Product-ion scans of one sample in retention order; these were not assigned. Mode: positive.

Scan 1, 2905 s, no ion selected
#M/Z|Int.
802.9|100.0
789.1|80.0
812.3|80.0
815.5|80.0
814.0|60.0
840.8|60.0
841.1|60.0
841.8|60.0
842.3|60.0
636.3|40.0
746.5|40.0
761.0|40.0
762.9|40.0
776.7|40.0

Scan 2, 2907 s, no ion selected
#M/Z|Int.
841.4|100.0
814.7|66.7
849.0|66.7
789.4|50.0
811.8|50.0
812.8|50.0
841.1|50.0
868.6|50.0
756.4|33.3
760.4|33.3
760.7|33.3
762.7|33.3
763.1|33.3
764.0|33.3

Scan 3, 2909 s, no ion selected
#M/Z|Int.
841.1|100.0
867.1|45.5
789.4|36.4
764.2|27.3
788.8|27.3
789.2|27.3
812.6|27.3
776.4|18.2
777.4|18.2
777.9|18.2
789.0|18.2
789.7|18.2
802.7|18.2
803.3|18.2

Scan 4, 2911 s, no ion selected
#M/Z|Int.
841.3|100.0
789.1|66.7
777.4|50.0
787.7|50.0
812.7|50.0
825.7|50.0
841.0|50.0
842.3|50.0
848.9|50.0
850.7|50.0
746.8|33.3
762.0|33.3
776.9|33.3
777.2|33.3

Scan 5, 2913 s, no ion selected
#M/Z|Int.
841.1|100.0
788.9|66.7
824.8|66.7
840.9|66.7
841.4|66.7
777.0|50.0
789.2|50.0
790.2|50.0
815.4|50.0
825.3|50.0
842.8|50.0
760.4|33.3
777.3|33.3
786.3|33.3

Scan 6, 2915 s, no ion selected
#M/Z|Int.
789.1|100.0
777.3|83.3
776.8|66.7
815.0|66.7
778.0|50.0
789.6|50.0
790.1|50.0
817.1|50.0
840.8|50.0
849.4|50.0
488.9|33.3
734.6|33.3
777.2|33.3
777.6|33.3

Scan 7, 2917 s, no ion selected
#M/Z|Int.
786.0|100.0
789.3|100.0
760.8|75.0
777.4|75.0
790.4|75.0
803.6|75.0
815.0|75.0
735.7|50.0
777.8|50.0
788.4|50.0
788.9|50.0
803.2|50.0
811.9|50.0
813.2|50.0

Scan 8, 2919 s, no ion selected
#M/Z|Int.
789.0|100.0
815.2|100.0
825.5|100.0
761.5|75.0
778.1|75.0
788.8|75.0
789.4|75.0
802.9|75.0
812.4|75.0
812.8|75.0
841.0|75.0
849.0|75.0
849.4|75.0
746.8|50.0

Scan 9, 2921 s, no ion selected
#M/Z|Int.
789.0|100.0
815.1|100.0
789.3|60.0
790.1|60.0
811.9|60.0
815.4|60.0
815.6|60.0
774.2|40.0
776.6|40.0
777.0|40.0
777.3|40.0
777.8|40.0
788.5|40.0
799.6|40.0

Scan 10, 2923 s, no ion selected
#M/Z|Int.
790.0|100.0
815.0|100.0
815.5|100.0
814.4|80.0
813.4|60.0
815.8|60.0
816.3|60.0
541.7|40.0
763.1|40.0
777.5|40.0
778.0|40.0
787.1|40.0
788.6|40.0
789.3|40.0

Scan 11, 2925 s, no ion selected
#M/Z|Int.
789.4|100.0
814.7|100.0
815.2|100.0
815.4|100.0
789.1|60.0
790.2|60.0
811.8|60.0
812.2|60.0
828.8|60.0
773.1|40.0
776.6|40.0
786.0|40.0
786.6|40.0
788.2|40.0

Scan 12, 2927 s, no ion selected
#M/Z|Int.
815.2|100.0
788.8|80.0
814.7|60.0
761.1|40.0
789.1|40.0
790.4|40.0
790.9|40.0
798.8|40.0
800.2|40.0
800.9|40.0
811.4|40.0
811.7|40.0
812.9|40.0
815.5|40.0

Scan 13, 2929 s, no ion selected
#M/Z|Int.
816.2|100.0
789.2|75.0
800.3|75.0
815.0|75.0
830.3|75.0
867.5|75.0
762.7|50.0
775.3|50.0
785.9|50.0
790.0|50.0
790.3|50.0
802.8|50.0
812.1|50.0
813.8|50.0

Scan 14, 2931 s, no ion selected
#M/Z|Int.
799.6|100.0
786.6|75.0
814.8|75.0
748.6|50.0
760.8|50.0
773.9|50.0
786.8|50.0
791.4|50.0
798.8|50.0
799.2|50.0
799.8|50.0
802.9|50.0
803.4|50.0
811.9|50.0

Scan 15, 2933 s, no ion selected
#M/Z|Int.
815.3|100.0
799.6|80.0
815.1|80.0
789.0|60.0
791.0|60.0
802.9|60.0
814.8|60.0
748.2|40.0
777.1|40.0
787.0|40.0
788.8|40.0
789.5|40.0
798.6|40.0
799.1|40.0

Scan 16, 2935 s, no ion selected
#M/Z|Int.
813.1|100.0
814.9|100.0
774.5|75.0
799.1|75.0
799.5|75.0
814.6|75.0
814.8|75.0
867.5|75.0
758.3|50.0
772.8|50.0
773.5|50.0
785.6|50.0
786.8|50.0
788.8|50.0

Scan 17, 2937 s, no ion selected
#M/Z|Int.
798.8|100.0
829.0|80.0
758.6|60.0
799.2|60.0
799.7|60.0
830.3|60.0
774.3|40.0
774.7|40.0
790.2|40.0
799.9|40.0
800.7|40.0
801.2|40.0
803.1|40.0
803.8|40.0

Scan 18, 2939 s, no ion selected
#M/Z|Int.
772.5|100.0
774.3|75.0
799.0|75.0
802.9|75.0
747.2|50.0
762.7|50.0
774.2|50.0
789.6|50.0
799.4|50.0
799.6|50.0
799.8|50.0
801.5|50.0
803.4|50.0
803.9|50.0

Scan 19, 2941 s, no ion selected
#M/Z|Int.
804.3|100.0
773.0|80.0
773.7|80.0
799.3|80.0
828.8|80.0
800.3|60.0
803.4|60.0
829.1|60.0
829.5|60.0
867.3|60.0
774.4|40.0
788.0|40.0
789.0|40.0
798.7|40.0

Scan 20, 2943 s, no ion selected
#M/Z|Int.
773.0|100.0
799.0|100.0
829.3|100.0
774.7|60.0
798.7|60.0
804.2|60.0
760.9|40.0
766.9|40.0
772.8|40.0
774.3|40.0
798.5|40.0
799.4|40.0
799.7|40.0
800.0|40.0

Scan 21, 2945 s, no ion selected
#M/Z|Int.
789.1|100.0
802.6|100.0
803.0|100.0
803.4|100.0
804.0|100.0
829.1|100.0
773.1|75.0
773.5|75.0
803.7|75.0
811.7|75.0
829.3|75.0
829.5|75.0
772.5|50.0
772.7|50.0

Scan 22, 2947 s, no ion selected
#M/Z|Int.
803.0|100.0
772.9|50.0
773.5|50.0
790.3|50.0
799.1|50.0
773.2|37.5
803.3|37.5
829.1|37.5
648.3|25.0
773.9|25.0
789.1|25.0
802.7|25.0
803.6|25.0
803.9|25.0

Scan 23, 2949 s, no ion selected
#M/Z|Int.
772.7|100.0
773.4|57.1
773.7|57.1
803.0|57.1
786.1|42.8
803.3|42.8
803.5|42.8
804.1|42.8
773.9|28.6
774.7|28.6
775.0|28.6
775.6|28.6
788.9|28.6
800.9|28.6

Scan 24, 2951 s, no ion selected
#M/Z|Int.
803.3|100.0
804.2|100.0
773.2|60.0
773.9|60.0
802.7|60.0
803.0|60.0
830.2|60.0
761.4|40.0
772.6|40.0
773.6|40.0
788.0|40.0
788.3|40.0
798.9|40.0
800.8|40.0

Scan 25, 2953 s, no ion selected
#M/Z|Int.
803.2|100.0
773.0|75.0
773.3|75.0
773.5|50.0
802.7|50.0
802.9|50.0
772.6|37.5
774.4|37.5
803.7|37.5
804.1|37.5
829.6|37.5
746.1|25.0
771.9|25.0
773.9|25.0

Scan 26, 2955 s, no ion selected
#M/Z|Int.
841.1|100.0
841.7|100.0
774.1|80.0
803.3|80.0
841.4|80.0
773.2|60.0
800.3|60.0
802.9|60.0
803.8|60.0
840.5|60.0
840.7|60.0
772.7|40.0
773.8|40.0
774.8|40.0

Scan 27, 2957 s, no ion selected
#M/Z|Int.
772.9|100.0
772.7|55.6
773.3|55.6
803.5|55.6
802.9|44.4
803.3|44.4
803.7|44.4
840.8|44.4
773.6|33.3
773.9|33.3
802.5|33.3
802.8|33.3
841.4|33.3
867.4|33.3

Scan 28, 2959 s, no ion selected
#M/Z|Int.
773.6|100.0
774.4|100.0
803.1|100.0
841.3|100.0
774.0|80.0
802.8|80.0
841.1|80.0
772.7|60.0
773.0|60.0
773.2|60.0
841.6|60.0
788.7|40.0
799.3|40.0
803.8|40.0

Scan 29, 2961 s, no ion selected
#M/Z|Int.
803.0|100.0
772.9|83.3
773.2|83.3
773.6|83.3
774.4|50.0
803.2|50.0
803.4|50.0
803.8|50.0
804.9|50.0
842.2|50.0
762.3|33.3
772.5|33.3
774.2|33.3
786.2|33.3

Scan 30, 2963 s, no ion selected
#M/Z|Int.
773.3|100.0
803.0|85.7
841.7|85.7
773.9|71.4
773.0|57.1
773.6|57.1
749.1|42.8
750.1|42.8
786.0|42.8
802.5|42.8
803.5|42.8
842.1|42.8
761.0|28.6
764.2|28.6

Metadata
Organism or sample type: Mus musculus
Mass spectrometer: ABI Sciex 4000 QTrap
Preparation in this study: Bligh and Dyer lipid extraction from 50 µg cell protein with PC and PE internal standards; reversed-phase C18 ( Acquity BEH) LC on ABI Sciex 4000 QTrap with neutral loss, precursor ion scan and MRM.
Method: reversed phase, PC detection
Material: cultured mouse embryonic fibroblasts
This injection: chromatography: Reversed phase; Aquity BEH C18 (150 × 1.0 mm, 1.7 μm)
Title: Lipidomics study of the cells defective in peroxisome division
